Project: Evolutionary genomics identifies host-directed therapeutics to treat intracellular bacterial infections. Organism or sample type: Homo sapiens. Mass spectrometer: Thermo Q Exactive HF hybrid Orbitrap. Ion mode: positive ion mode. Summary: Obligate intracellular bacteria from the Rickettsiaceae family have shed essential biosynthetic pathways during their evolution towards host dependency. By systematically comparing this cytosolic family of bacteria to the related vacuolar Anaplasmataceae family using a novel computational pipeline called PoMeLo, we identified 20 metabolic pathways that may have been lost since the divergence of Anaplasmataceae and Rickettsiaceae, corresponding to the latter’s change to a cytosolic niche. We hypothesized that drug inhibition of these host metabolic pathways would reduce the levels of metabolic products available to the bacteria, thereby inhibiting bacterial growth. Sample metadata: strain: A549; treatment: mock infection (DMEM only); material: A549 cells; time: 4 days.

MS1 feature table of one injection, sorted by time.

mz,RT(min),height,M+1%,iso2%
811.530,4.57,4.7e6,-,-
365.010,4.57,1.8e6,-,-
862.551,4.58,1.9e6,-,-
742.031,4.58,1.6e6,-,-
365.273,4.58,1.4e6,-,-
1490.037,4.59,7.1e6,92,52
730.895,4.59,7.0e6,52,-
764.544,4.59,6.4e6,40,-
730.199,4.59,3.4e6,-,-
817.642,4.59,3.2e6,44,-
1477.041,4.59,1.3e6,121,-
810.528,4.59,1.0e7,-,-
731.617,4.59,7.2e6,-,-
730.159,4.59,3.9e6,-,-
774.572,4.59,2.0e6,-,-
365.261,4.59,1.5e6,-,-
712.490,4.60,6.6e6,53,-
831.658,4.60,2.8e6,-,-
741.525,4.60,2.5e6,-,-
662.510,4.61,4.4e6,43,-
531.407,4.61,3.3e6,-,-
1472.065,4.61,1.9e6,-,-
727.576,4.61,1.2e6,-,-
1422.053,4.62,7.4e6,71,56
1340.897,4.62,5.5e6,120,-
890.575,4.62,4.9e6,54,-
792.553,4.62,2.5e6,55,-
739.375,4.62,1.7e6,-,-
744.544,4.62,1.4e6,-,-
707.531,4.62,4.7e6,-,-
842.590,4.62,3.5e6,-,-
1408.035,4.62,1.8e6,70,-
824.543,4.63,1.6e6,-,-
613.520,4.63,1.5e6,-,-
714.507,4.63,1.2e6,-,-
690.497,4.64,4.2e6,-,-
729.400,4.64,4.0e6,-,-
867.593,4.64,2.6e6,-,-
726.505,4.64,1.5e6,-,-
547.471,4.64,1.3e6,-,-
